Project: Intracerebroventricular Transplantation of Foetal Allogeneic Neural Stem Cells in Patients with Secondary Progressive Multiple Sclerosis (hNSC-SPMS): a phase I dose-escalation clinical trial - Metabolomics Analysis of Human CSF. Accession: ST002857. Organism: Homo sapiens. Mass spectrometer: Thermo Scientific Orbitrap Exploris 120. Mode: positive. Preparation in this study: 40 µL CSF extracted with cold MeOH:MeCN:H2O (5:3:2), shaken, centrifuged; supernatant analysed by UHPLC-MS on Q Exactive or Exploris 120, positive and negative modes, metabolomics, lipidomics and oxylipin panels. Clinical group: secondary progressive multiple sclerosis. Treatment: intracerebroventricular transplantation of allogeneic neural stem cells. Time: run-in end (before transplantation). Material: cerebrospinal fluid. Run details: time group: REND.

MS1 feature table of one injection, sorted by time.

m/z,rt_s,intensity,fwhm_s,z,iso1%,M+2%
357.8031,132,4.8e4,2,-,-,-
774.6016,132,4.6e4,8,-,-,-
428.7707,132,4.5e4,2,-,-,-
423.1991,132,2.3e5,1,-,-,-
172.1696,132,1.9e5,1,-,-,-
450.2907,132,1.3e5,2,1,41,-
304.8943,132,1.2e5,5,-,-,-
199.1230,132,8.9e4,1,-,-,-
820.6218,132,4.6e4,4,-,-,-
780.2300,132,4.6e4,3,-,-,-
209.9461,132,4.6e4,5,-,-,-
116.0528,133,8.0e5,1,-,-,-
185.1356,133,6.9e5,1,-,-,-
167.1251,133,3.5e5,1,-,-,-
374.0795,133,2.1e5,1,-,-,-
375.0774,133,1.5e5,2,-,-,-
413.2876,133,3.5e5,1,-,-,-
373.2949,133,7.8e4,1,-,-,-
172.9563,133,4.8e4,5,-,-,-
188.0921,133,7.7e5,1,-,-,-
113.0711,133,6.8e5,1,-,-,-
114.0735,133,6.0e5,1,-,-,-
124.0870,133,4.7e5,1,-,-,-
83.0605,133,4.1e5,1,-,-,-
149.0448,133,1.9e5,1,-,-,-
99.0138,133,1.5e5,1,-,-,-
772.0784,133,1.3e5,7,-,-,-
190.0714,133,1.3e5,2,-,-,-
785.0861,133,1.0e5,8,2,65,-
201.1849,133,7.7e4,2,-,-,-
189.0917,133,6.6e4,1,-,-,-
190.0890,133,5.5e4,1,-,-,-
167.0554,133,2.3e5,1,-,-,-
179.1066,133,2.2e5,1,-,-,-
795.5752,133,1.8e5,14,-,-,-
137.1326,134,2.0e5,1,-,-,-
305.1724,134,1.5e5,1,-,-,-
174.1277,134,1.6e5,16,-,-,-
809.0841,134,8.6e4,12,-,-,-
433.2978,134,5.2e4,4,-,-,-
333.0650,134,5.2e4,1,-,-,-
323.1466,134,3.3e5,1,1,11,-
329.2688,134,1.6e5,1,-,-,-
411.2719,134,8.1e4,3,-,-,-
798.0931,134,6.6e4,8,-,-,-
269.1384,134,4.9e4,2,-,-,-
212.2009,134,3.8e5,1,-,-,-
369.2612,134,1.8e5,1,-,-,-
451.2094,134,1.2e5,1,-,-,-
256.2272,134,4.6e4,1,-,-,-
99.0139,135,1.3e5,2,-,-,-
821.5892,135,7.1e4,12,-,-,-
810.0926,135,6.4e4,9,-,-,-
132.5313,135,4.7e4,8,-,-,-
113.0711,135,3.9e5,2,-,-,-
124.0871,135,2.9e5,3,-,-,-
83.0605,135,2.7e5,3,-,-,-
281.1384,135,2.6e5,1,-,-,-
505.0870,135,1.4e5,3,1,40,30
87.0918,135,1.2e5,2,-,-,-
128.1184,135,9.9e4,1,-,-,-
243.0838,135,6.6e4,1,-,-,-
111.0919,135,6.3e4,2,-,-,-
153.1135,135,4.9e4,2,-,-,-
257.1149,136,2.6e5,1,-,-,-
235.1329,136,2.1e5,1,-,-,-
371.3269,136,8.8e4,2,-,-,-
139.9880,136,7.9e4,10,-,-,-
200.0005,136,5.5e4,1,-,-,-
393.3090,136,5.3e4,2,-,-,-
787.5453,136,4.7e4,5,-,-,-
224.0633,136,7.4e5,1,-,-,-
298.0816,136,7.0e5,1,1,10,10
299.0618,136,5.4e5,1,-,-,-
159.9692,136,2.7e5,2,-,-,-
281.0511,136,2.4e5,1,-,-,-
338.0739,136,2.1e5,1,-,-,-
180.9898,136,1.7e5,1,-,-,-
322.0778,136,1.7e5,1,-,-,-
369.0123,136,1.6e5,1,-,-,-
766.5731,136,1.3e5,1,1,36,-
756.5520,136,1.3e5,1,1,40,-
833.6511,136,1.2e5,2,1,61,-
816.5883,136,1.2e5,2,1,56,-
315.0931,136,1.1e5,1,-,-,-
390.9943,136,1.1e5,1,-,-,-
790.5726,136,1.0e5,1,1,49,-
818.6042,136,1.0e5,1,1,57,-
264.0902,136,1.0e5,1,-,-,-
835.6669,136,1.0e5,2,1,56,-
186.9810,136,1.0e5,2,-,-,-
300.0609,136,9.5e4,1,-,-,-
794.5689,136,9.1e4,1,-,-,-
288.2533,136,8.8e4,1,-,-,-
410.0156,136,8.5e4,1,-,-,-
138.9954,136,8.1e4,1,-,-,-
792.5886,136,7.5e4,3,1,41,-
807.6355,136,7.4e4,3,1,42,-
858.5988,136,6.2e4,1,-,-,-
753.5886,136,5.8e4,2,-,-,-
139.9633,136,5.1e4,2,-,-,-
780.5521,136,4.9e4,2,-,-,-
878.5822,136,4.9e4,4,-,-,-
779.6047,136,4.9e4,1,-,-,-
181.9882,136,4.9e4,2,-,-,-
236.1104,136,7.3e5,1,-,-,-
339.0719,136,1.5e5,1,-,-,-
327.2531,136,1.4e5,3,1,29,-
332.1196,136,1.3e5,1,-,-,-
329.2299,136,1.1e5,2,-,-,-
373.2562,136,9.2e4,2,-,-,-
840.1581,136,4.5e4,3,-,-,-
367.2456,136,4.7e5,3,1,20,-
179.1543,136,2.1e5,1,-,-,-
252.1200,136,9.9e4,1,-,-,-
307.1880,136,7.1e4,3,-,-,-
180.0807,136,6.1e4,1,-,-,-
112.0181,137,3.3e5,6,-,-,-
433.0474,137,1.0e5,1,-,-,-
415.0367,137,8.0e4,3,-,-,-
90.0084,137,7.3e4,4,-,-,-
299.2581,137,2.4e5,1,-,-,-
361.2326,137,1.7e5,1,-,-,-
277.1774,137,1.4e5,1,-,-,-
281.2476,137,1.4e5,1,-,-,-
807.5754,137,8.4e4,12,2,95,-
912.1978,137,7.9e4,6,1,84,76
237.1849,137,7.4e4,1,-,-,-
821.0849,137,5.9e4,13,-,-,-
850.5549,137,4.9e5,1,1,47,13
391.0912,137,4.7e5,1,-,-,-
264.0353,137,4.3e5,1,-,-,-
876.5707,137,2.3e5,3,-,-,-
284.5486,137,1.7e5,1,-,-,-
900.5711,137,1.0e5,3,1,61,-
918.5424,137,7.7e4,2,-,-,-
563.0902,137,7.8e5,1,1,36,24
558.1347,137,4.1e5,1,-,-,-
195.1016,137,2.5e5,1,-,-,-
560.1315,137,1.7e5,2,-,-,-
523.0978,137,1.6e5,1,-,-,-
111.1170,137,6.9e4,1,-,-,-
209.1536,138,5.4e5,1,-,-,-
182.0092,138,2.3e5,1,-,-,-
248.0589,138,1.2e5,2,-,-,-
199.1693,138,1.1e5,1,-,-,-
402.3578,138,9.5e4,3,-,-,-
820.5839,138,6.9e4,5,-,-,-
406.3381,138,6.2e4,4,-,-,-
299.0618,138,2.3e5,2,-,-,-
225.0429,138,1.5e5,1,-,-,-
99.0138,138,1.2e5,3,-,-,-
491.0853,138,1.0e5,1,-,-,-
797.0848,138,9.6e4,9,-,-,-
790.2483,138,7.1e4,6,-,-,-
451.0927,138,5.4e4,1,-,-,-
795.2038,138,5.2e4,6,1,68,-
113.0711,138,5.8e5,1,-,-,-
124.0871,138,4.0e5,1,-,-,-
315.0931,138,3.9e5,1,-,-,-
99.0555,138,3.7e5,2,-,-,-
83.0605,138,3.4e5,1,-,-,-
355.0700,138,2.2e5,2,-,-,-
509.0740,138,2.1e5,1,1,31,-
260.0182,138,8.8e4,1,-,-,-
356.0691,138,6.6e4,2,-,-,-
125.0711,138,5.1e4,4,-,-,-
468.0844,138,5.9e4,1,-,-,-
291.1956,139,6.6e5,1,-,-,-
276.1595,139,4.3e5,1,-,-,-
451.0580,139,1.6e5,1,-,-,-
473.0400,139,1.3e5,2,1,48,-
382.0714,139,5.4e4,3,-,-,-
791.2488,139,5.1e4,6,-,-,-
485.1128,139,2.7e5,1,1,38,-
435.2120,139,1.8e5,1,-,-,-
111.5221,139,7.8e4,3,-,-,-
480.1575,139,5.8e4,1,-,-,-
644.1902,139,4.7e5,2,1,51,30
595.1373,139,1.9e5,2,1,52,35
926.2495,139,1.4e5,5,-,-,-
649.1455,139,1.3e5,2,1,51,34
427.0888,139,7.6e4,1,-,-,-
929.2496,139,5.8e4,4,1,53,-
361.5581,139,5.5e4,2,2,57,-
628.1953,140,7.8e5,2,1,52,34
357.0493,140,2.5e5,2,1,19,16
717.1329,140,4.9e4,3,-,-,-
429.0889,140,6.8e5,1,1,32,-
113.0711,140,4.5e5,1,-,-,-
124.0871,140,3.1e5,1,-,-,-
85.0761,140,2.9e5,4,-,-,-
83.0605,140,2.8e5,1,-,-,-
126.1027,140,6.4e4,5,-,-,-
110.0715,140,6.1e4,4,-,-,-
101.0712,140,5.4e4,2,-,-,-
407.1830,140,3.6e5,1,-,-,-
931.2048,140,2.6e5,4,1,76,61
251.1279,140,1.3e5,1,-,-,-
128.1183,140,1.2e5,4,-,-,-
